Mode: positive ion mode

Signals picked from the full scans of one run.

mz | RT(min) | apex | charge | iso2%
100.010 | 14.43 | 1.6e1 | - | -
138.983 | 14.43 | 1.3e1 | - | -
538.535 | 14.43 | 1.1e1 | - | -
545.364 | 14.43 | 9.1e0 | - | -
506.478 | 14.44 | 1.1e1 | - | -
478.438 | 14.44 | 8.1e0 | - | -
623.638 | 14.44 | 8.1e0 | - | -
142.987 | 14.45 | 2.0e1 | - | -
496.489 | 14.45 | 1.4e1 | - | -
578.569 | 14.45 | 1.2e1 | - | -
140.961 | 14.45 | 1.2e1 | - | -
550.536 | 14.45 | 1.1e1 | - | -
539.197 | 14.46 | 3.3e1 | - | -
128.947 | 14.46 | 1.3e1 | - | -
270.096 | 14.47 | 3.0e1 | - | -
540.538 | 14.48 | 1.1e1 | - | -
188.982 | 14.48 | 1.0e1 | - | -
355.282 | 14.48 | 9.1e0 | - | -
491.181 | 14.49 | 8.1e0 | - | -
114.014 | 14.49 | 1.2e1 | - | -
417.241 | 14.49 | 1.0e1 | - | -
641.115 | 14.49 | 8.8e0 | - | -
149.022 | 14.49 | 8.6e0 | - | -
101.071 | 14.50 | 2.0e1 | - | -
337.273 | 14.50 | 1.6e1 | - | -
520.483 | 14.50 | 1.3e1 | - | -
244.888 | 14.50 | 1.1e1 | - | -
536.526 | 14.50 | 1.0e1 | - | -
399.312 | 14.50 | 1.0e1 | - | -
568.583 | 14.50 | 9.1e0 | - | -
141.986 | 14.51 | 4.4e1 | - | -
564.565 | 14.51 | 1.3e1 | - | -
241.881 | 14.52 | 3.2e1 | - | -
158.965 | 14.52 | 2.2e1 | - | -
271.091 | 14.52 | 1.7e1 | - | -
312.265 | 14.53 | 1.5e1 | - | -
302.979 | 14.53 | 1.3e1 | - | -
639.157 | 14.54 | 1.8e1 | - | -
538.528 | 14.54 | 1.7e1 | - | -
241.889 | 14.54 | 3.1e1 | - | -
101.505 | 14.55 | 1.2e1 | - | -
145.957 | 14.56 | 2.7e1 | - | -
532.488 | 14.56 | 1.3e1 | - | -
580.578 | 14.56 | 1.3e1 | - | -
520.497 | 14.56 | 1.0e1 | - | -
494.470 | 14.57 | 1.4e1 | - | -
560.512 | 14.57 | 1.2e1 | - | -
576.546 | 14.57 | 1.1e1 | - | -
494.824 | 14.57 | 1.0e1 | - | -
291.609 | 14.57 | 9.1e0 | - | -
244.887 | 14.58 | 1.5e1 | - | -
223.991 | 14.59 | 3.6e1 | - | -
568.593 | 14.59 | 1.4e1 | - | -
457.308 | 14.59 | 1.0e1 | - | -
537.180 | 14.60 | 2.9e1 | - | -
492.464 | 14.60 | 1.6e1 | - | -
256.912 | 14.60 | 1.2e1 | - | -
524.517 | 14.60 | 1.5e1 | - | -
498.507 | 14.60 | 1.2e1 | - | -
163.991 | 14.60 | 1.0e1 | - | -
271.096 | 14.61 | 1.9e1 | - | -
149.024 | 14.61 | 1.1e1 | - | -
110.520 | 14.61 | 1.0e1 | - | -
608.613 | 14.63 | 1.8e1 | - | -
156.991 | 14.63 | 1.5e1 | - | -
101.508 | 14.63 | 1.4e1 | - | -
632.610 | 14.63 | 1.1e1 | - | -
484.492 | 14.63 | 9.1e0 | - | -
241.885 | 14.64 | 3.4e1 | - | -
100.012 | 14.64 | 1.9e1 | - | -
576.554 | 14.64 | 1.4e1 | - | -
536.515 | 14.64 | 1.4e1 | - | -
548.520 | 14.64 | 1.3e1 | - | -
540.560 | 14.64 | 1.2e1 | - | -
644.616 | 14.64 | 8.1e0 | - | -
590.562 | 14.65 | 1.4e1 | - | -
270.600 | 14.65 | 1.1e1 | - | -
117.965 | 14.65 | 8.8e0 | - | -
637.318 | 14.66 | 2.9e1 | - | -
606.600 | 14.66 | 1.5e1 | - | -
927.238 | 14.67 | 1.3e1 | - | -
610.609 | 14.67 | 1.2e1 | - | -
508.480 | 14.68 | 1.9e1 | - | -
578.578 | 14.68 | 1.5e1 | - | -
510.513 | 14.68 | 1.3e1 | - | -
518.477 | 14.68 | 1.3e1 | - | -
138.980 | 14.68 | 1.2e1 | - | -
158.966 | 14.70 | 2.0e1 | - | -
582.596 | 14.70 | 1.8e1 | - | -
286.901 | 14.70 | 1.4e1 | - | -
101.505 | 14.70 | 1.2e1 | - | -
163.983 | 14.70 | 9.1e0 | - | -
541.191 | 14.71 | 4.4e1 | - | -
540.191 | 14.71 | 2.2e1 | - | -
495.485 | 14.71 | 1.5e1 | - | -
542.207 | 14.71 | 1.3e1 | - | -
928.258 | 14.71 | 1.0e1 | - | -
483.269 | 14.71 | 1.6e1 | - | -
290.611 | 14.71 | 1.4e1 | - | -
492.447 | 14.71 | 1.3e1 | - | -
291.893 | 14.71 | 1.2e1 | - | -
114.014 | 14.71 | 1.2e1 | - | -
270.597 | 14.72 | 1.8e1 | - | -
273.158 | 14.72 | 1.2e1 | - | -
482.471 | 14.72 | 1.2e1 | - | -
117.960 | 14.72 | 1.2e1 | - | -
636.638 | 14.72 | 1.0e1 | - | -
271.098 | 14.74 | 1.8e1 | - | -
534.502 | 14.74 | 1.8e1 | - | -
560.523 | 14.74 | 1.3e1 | - | -
541.199 | 14.75 | 3.8e1 | - | -
115.967 | 14.75 | 2.5e1 | - | -
496.485 | 14.75 | 2.0e1 | - | -
523.514 | 14.75 | 8.1e0 | - | -
566.571 | 14.76 | 2.0e1 | - | -
506.476 | 14.76 | 1.9e1 | - | -
670.635 | 14.76 | 8.8e0 | - | -
582.607 | 14.76 | 1.8e1 | - | -
138.975 | 14.76 | 1.5e1 | - | -
602.558 | 14.76 | 1.0e1 | - | -
282.915 | 14.76 | 9.1e0 | - | -
522.507 | 14.77 | 2.7e1 | - | -
568.576 | 14.77 | 1.6e1 | - | -
183.966 | 14.77 | 1.2e1 | - | -
485.300 | 14.78 | 1.2e1 | - | -
809.377 | 14.78 | 9.1e0 | - | -
270.097 | 14.79 | 4.1e1 | 2 | -
448.256 | 14.79 | 3.9e1 | - | -
467.275 | 14.79 | 2.6e1 | - | -
449.266 | 14.79 | 2.4e1 | - | -
550.527 | 14.79 | 1.8e1 | - | -
482.475 | 14.79 | 1.7e1 | - | -
530.478 | 14.79 | 9.1e0 | - | -
245.885 | 14.80 | 2.5e1 | - | -
520.495 | 14.81 | 1.7e1 | - | -
454.448 | 14.81 | 1.4e1 | - | -
569.579 | 14.81 | 8.2e0 | - | -
590.561 | 14.82 | 1.7e1 | - | -
624.622 | 14.82 | 1.4e1 | - | -
537.505 | 14.82 | 1.2e1 | - | -
101.012 | 14.82 | 1.1e1 | - | -
478.449 | 14.82 | 1.0e1 | - | -
113.518 | 14.82 | 8.1e0 | - | -
510.506 | 14.82 | 2.2e1 | - | -
610.618 | 14.82 | 1.6e1 | - | -
554.568 | 14.82 | 1.6e1 | - | -
621.612 | 14.82 | 9.1e0 | - | -
284.911 | 14.83 | 3.4e1 | - | -
142.991 | 14.83 | 3.1e1 | - | -
546.510 | 14.83 | 1.9e1 | - | -
562.530 | 14.83 | 1.9e1 | - | -
518.476 | 14.83 | 1.3e1 | - | -
582.208 | 14.83 | 1.0e1 | - | -
158.962 | 14.84 | 1.9e1 | - | -
282.280 | 14.84 | 1.8e1 | - | -
290.611 | 14.84 | 1.6e1 | - | -
507.478 | 14.84 | 1.1e1 | - | -
497.502 | 14.84 | 9.1e0 | - | -
144.986 | 14.85 | 2.4e1 | - | -
449.274 | 14.85 | 2.2e1 | - | -
271.095 | 14.85 | 2.0e1 | - | -
604.568 | 14.85 | 1.4e1 | - | -
137.966 | 14.85 | 1.3e1 | - | -
927.233 | 14.85 | 1.0e1 | - | -
112.968 | 14.85 | 8.7e0 | - | -
448.257 | 14.86 | 3.7e1 | - | -
590.574 | 14.86 | 1.9e1 | - | -
163.987 | 14.86 | 1.4e1 | - | -
523.509 | 14.86 | 1.3e1 | - | -
518.467 | 14.87 | 2.2e1 | - | -
156.994 | 14.87 | 1.6e1 | - | -
558.509 | 14.87 | 1.6e1 | - | -
543.200 | 14.87 | 1.5e1 | - | -
476.419 | 14.87 | 1.0e1 | - | -
302.985 | 14.87 | 1.8e1 | - | -
100.958 | 14.87 | 1.0e1 | - | -
481.463 | 14.87 | 1.0e1 | - | -
682.159 | 14.87 | 9.1e0 | - | -
506.261 | 14.88 | 3.0e1 | - | -
534.508 | 14.88 | 2.8e1 | - | -
494.480 | 14.88 | 2.4e1 | - | -
572.521 | 14.88 | 1.8e1 | - | -
516.462 | 14.88 | 1.5e1 | - | -
468.456 | 14.88 | 1.3e1 | - | -
508.486 | 14.89 | 2.8e1 | - | -
594.604 | 14.89 | 2.4e1 | - | -
568.594 | 14.89 | 2.0e1 | - | -
534.499 | 14.89 | 2.0e1 | - | -
574.530 | 14.89 | 1.8e1 | - | -
282.912 | 14.89 | 1.6e1 | - | -
178.994 | 14.89 | 1.1e1 | - | -
456.455 | 14.89 | 8.1e0 | - | -
546.505 | 14.90 | 2.2e1 | - | -
560.512 | 14.90 | 2.0e1 | - | -
582.603 | 14.90 | 1.4e1 | - | -
482.467 | 14.91 | 1.9e1 | - | -
484.484 | 14.91 | 1.9e1 | - | -
649.656 | 14.91 | 1.3e1 | - | -
483.272 | 14.91 | 1.2e1 | - | -
650.672 | 14.91 | 1.1e1 | - | -
496.485 | 14.92 | 2.5e1 | - | -
286.909 | 14.92 | 2.3e1 | - | -
618.605 | 14.92 | 2.3e1 | - | -
552.544 | 14.92 | 2.3e1 | - | -
532.492 | 14.92 | 2.1e1 | - | -
540.549 | 14.92 | 1.9e1 | - | -
604.580 | 14.92 | 1.9e1 | - | -
245.883 | 14.93 | 3.3e1 | - | -
522.504 | 14.93 | 2.9e1 | - | -
138.983 | 14.93 | 2.1e1 | - | -
100.960 | 14.93 | 1.5e1 | - | -
125.971 | 14.93 | 1.4e1 | - | -
494.470 | 14.93 | 3.0e1 | - | -
504.458 | 14.93 | 2.1e1 | - | -
634.623 | 14.93 | 1.6e1 | - | -
630.607 | 14.93 | 1.5e1 | - | -
558.500 | 14.93 | 1.5e1 | - | -
167.985 | 14.93 | 1.5e1 | - | -
137.963 | 14.93 | 1.4e1 | - | -
269.099 | 14.93 | 1.0e1 | - | -
286.906 | 14.94 | 2.7e1 | - | -
480.457 | 14.94 | 2.5e1 | - | -
532.482 | 14.94 | 2.2e1 | - | -
646.638 | 14.94 | 2.0e1 | - | -
535.507 | 14.94 | 1.8e1 | - | -
580.579 | 14.95 | 2.7e1 | - | -
485.293 | 14.95 | 1.8e1 | - | -
592.585 | 14.96 | 2.3e1 | - | -
639.126 | 14.96 | 2.0e1 | - | -
492.457 | 14.96 | 1.8e1 | - | -
154.967 | 14.96 | 1.4e1 | - | -
530.466 | 14.96 | 1.2e1 | - | -
103.959 | 14.96 | 1.0e1 | - | -
483.267 | 14.96 | 9.1e0 | - | -
606.602 | 14.97 | 2.6e1 | - | -
302.982 | 14.97 | 2.1e1 | - | -
526.533 | 14.97 | 1.8e1 | - | -
644.621 | 14.97 | 1.3e1 | - | -
628.577 | 14.97 | 1.2e1 | - | -
572.512 | 14.97 | 1.2e1 | - | -
928.260 | 14.97 | 1.0e1 | - | -
223.989 | 14.98 | 4.7e1 | - | -
574.539 | 14.98 | 2.2e1 | - | -
449.268 | 14.98 | 1.9e1 | - | -
686.651 | 14.98 | 1.2e1 | - | -
533.498 | 14.98 | 1.1e1 | - | -
485.299 | 14.98 | 1.6e1 | - | -
591.573 | 14.98 | 1.4e1 | - | -
561.529 | 14.98 | 1.3e1 | - | -
454.432 | 14.98 | 1.1e1 | - | -
658.635 | 14.99 | 1.2e1 | - | -
165.993 | 15.00 | 4.2e1 | - | -
522.498 | 15.00 | 3.9e1 | - | -
537.190 | 15.00 | 2.6e1 | - | -
634.633 | 15.00 | 2.3e1 | - | -
625.666 | 15.00 | 1.2e1 | - | -
540.547 | 15.01 | 2.8e1 | - | -
610.629 | 15.01 | 2.6e1 | - | -
485.490 | 15.01 | 9.1e0 | - | -
142.991 | 15.02 | 4.4e1 | - | -
538.533 | 15.02 | 3.9e1 | - | -
536.516 | 15.02 | 3.9e1 | 1 | -
603.406 | 15.02 | 2.7e1 | - | -
158.968 | 15.02 | 2.4e1 | - | -
647.450 | 15.02 | 2.0e1 | - | -
660.656 | 15.02 | 1.5e1 | - | -
282.914 | 15.02 | 1.1e1 | - | -
102.128 | 15.02 | 1.1e1 | - | -
522.510 | 15.03 | 3.2e1 | - | -
594.595 | 15.03 | 2.1e1 | - | -
636.639 | 15.03 | 2.0e1 | - | -
639.148 | 15.03 | 1.7e1 | - | -
302.895 | 15.03 | 1.4e1 | - | -
546.510 | 15.04 | 2.4e1 | - | -
554.571 | 15.04 | 2.3e1 | - | -
622.616 | 15.04 | 2.1e1 | - | -
560.519 | 15.04 | 3.0e1 | - | -
534.502 | 15.04 | 2.7e1 | - | -
506.259 | 15.04 | 2.7e1 | - | -
244.887 | 15.04 | 2.2e1 | - | -
581.593 | 15.04 | 1.7e1 | - | -
508.276 | 15.05 | 3.4e1 | - | -
245.886 | 15.05 | 3.3e1 | - | -
580.592 | 15.05 | 2.6e1 | - | -
302.982 | 15.05 | 2.0e1 | - | -
565.548 | 15.05 | 1.4e1 | - | -
464.413 | 15.05 | 1.0e1 | - | -
314.901 | 15.05 | 9.1e0 | - | -
286.910 | 15.06 | 2.7e1 | - | -
598.455 | 15.06 | 2.1e1 | - | -
574.522 | 15.06 | 1.9e1 | - | -
482.476 | 15.06 | 1.8e1 | - | -
507.488 | 15.06 | 1.5e1 | - | -
567.569 | 15.06 | 1.4e1 | - | -
485.282 | 15.06 | 1.4e1 | - | -
495.482 | 15.06 | 1.1e1 | - | -
273.177 | 15.06 | 1.1e1 | - | -
608.613 | 15.07 | 3.0e1 | - | -
568.581 | 15.07 | 2.8e1 | - | -
167.990 | 15.07 | 1.9e1 | - | -
619.606 | 15.07 | 1.8e1 | - | -
518.469 | 15.07 | 1.8e1 | - | -
602.560 | 15.07 | 1.8e1 | - | -
126.967 | 15.07 | 1.1e1 | - | -
566.556 | 15.08 | 3.2e1 | - | -
313.904 | 15.08 | 2.9e1 | - | -
596.618 | 15.08 | 2.4e1 | - | -
498.511 | 15.08 | 1.9e1 | - | -
525.528 | 15.08 | 1.7e1 | - | -
604.406 | 15.08 | 1.5e1 | - | -
125.979 | 15.08 | 1.4e1 | - | -
672.634 | 15.08 | 1.3e1 | - | -
591.565 | 15.08 | 1.3e1 | - | -
623.628 | 15.08 | 1.2e1 | - | -
117.962 | 15.09 | 3.1e1 | - | -
558.500 | 15.09 | 2.2e1 | - | -
610.620 | 15.09 | 2.0e1 | - | -
185.990 | 15.09 | 1.6e1 | - | -
700.674 | 15.09 | 9.1e0 | - | -
512.514 | 15.09 | 2.7e1 | - | -
509.492 | 15.09 | 1.9e1 | - | -
449.261 | 15.09 | 1.4e1 | - | -
519.460 | 15.09 | 1.1e1 | - | -
481.448 | 15.09 | 1.0e1 | - | -
552.551 | 15.10 | 3.7e1 | - | -
564.549 | 15.10 | 3.0e1 | - | -
606.589 | 15.10 | 2.9e1 | 1 | -
554.437 | 15.10 | 2.9e1 | - | -
544.497 | 15.10 | 1.9e1 | - | -
652.677 | 15.10 | 1.6e1 | - | -
470.475 | 15.10 | 1.6e1 | - | -
510.398 | 15.10 | 1.6e1 | - | -
688.634 | 15.10 | 1.2e1 | - | -
536.524 | 15.11 | 4.2e1 | - | -
548.525 | 15.11 | 3.4e1 | - | -
576.556 | 15.11 | 3.1e1 | - | -
644.607 | 15.11 | 1.9e1 | - | -
656.611 | 15.11 | 1.4e1 | - | -
102.130 | 15.11 | 1.3e1 | - | -
647.638 | 15.11 | 1.3e1 | - | -
453.793 | 15.12 | 2.5e1 | - | -
183.968 | 15.12 | 2.4e1 | - | -
146.983 | 15.12 | 2.4e1 | - | -
574.537 | 15.12 | 2.2e1 | - | -
572.514 | 15.12 | 1.6e1 | - | -
504.455 | 15.12 | 1.4e1 | - | -
682.157 | 15.12 | 1.3e1 | - | -
539.201 | 15.13 | 3.9e1 | 3 | -
520.487 | 15.13 | 3.6e1 | - | -
535.515 | 15.13 | 2.4e1 | - | -
110.968 | 15.13 | 1.8e1 | - | -
607.607 | 15.13 | 1.7e1 | - | -
603.417 | 15.13 | 1.7e1 | - | -
560.385 | 15.13 | 1.6e1 | - | -
513.520 | 15.13 | 1.4e1 | - | -
540.208 | 15.13 | 1.4e1 | - | -
172.988 | 15.13 | 1.1e1 | - | -
109.019 | 15.13 | 8.1e0 | - | -
566.565 | 15.14 | 3.8e1 | - | -
156.992 | 15.14 | 2.6e1 | - | -
532.487 | 15.14 | 2.3e1 | - | -
630.598 | 15.14 | 1.9e1 | - | -
551.526 | 15.14 | 1.7e1 | - | -
178.992 | 15.14 | 1.5e1 | - | -
672.644 | 15.14 | 1.4e1 | - | -
530.471 | 15.14 | 1.3e1 | - | -
338.337 | 15.14 | 1.2e1 | - | -
594.586 | 15.15 | 3.4e1 | - | -
562.540 | 15.15 | 3.1e1 | - | -
618.590 | 15.15 | 2.8e1 | - | -
110.519 | 15.15 | 1.9e1 | - | -
167.988 | 15.15 | 1.9e1 | - | -
563.533 | 15.15 | 1.8e1 | - | -
433.234 | 15.15 | 1.0e1 | - | -
559.386 | 15.15 | 3.6e1 | - | -
114.016 | 15.15 | 3.4e1 | - | -
286.904 | 15.15 | 2.5e1 | - | -
616.584 | 15.15 | 2.5e1 | - | -
526.534 | 15.15 | 2.5e1 | - | -
492.449 | 15.15 | 2.0e1 | - | -
111.780 | 15.15 | 1.6e1 | - | -
631.590 | 15.15 | 1.4e1 | - | -
245.879 | 15.16 | 3.4e1 | - | -
608.604 | 15.16 | 3.2e1 | - | -
496.488 | 15.16 | 3.1e1 | - | -
159.966 | 15.16 | 1.1e1 | - | -
702.680 | 15.16 | 1.1e1 | - | -
576.567 | 15.17 | 3.6e1 | - | -
554.410 | 15.17 | 2.1e1 | - | -
579.566 | 15.17 | 1.7e1 | - | -
101.968 | 15.17 | 1.6e1 | - | -
508.273 | 15.18 | 3.5e1 | - | -
554.565 | 15.18 | 3.4e1 | - | -
580.580 | 15.18 | 2.9e1 | - | -
224.987 | 15.18 | 1.1e1 | - | -
490.445 | 15.18 | 1.0e1 | - | -
600.554 | 15.19 | 2.4e1 | - | -
302.975 | 15.19 | 2.1e1 | - | -
558.500 | 15.19 | 1.9e1 | - | -
492.459 | 15.19 | 1.9e1 | - | -
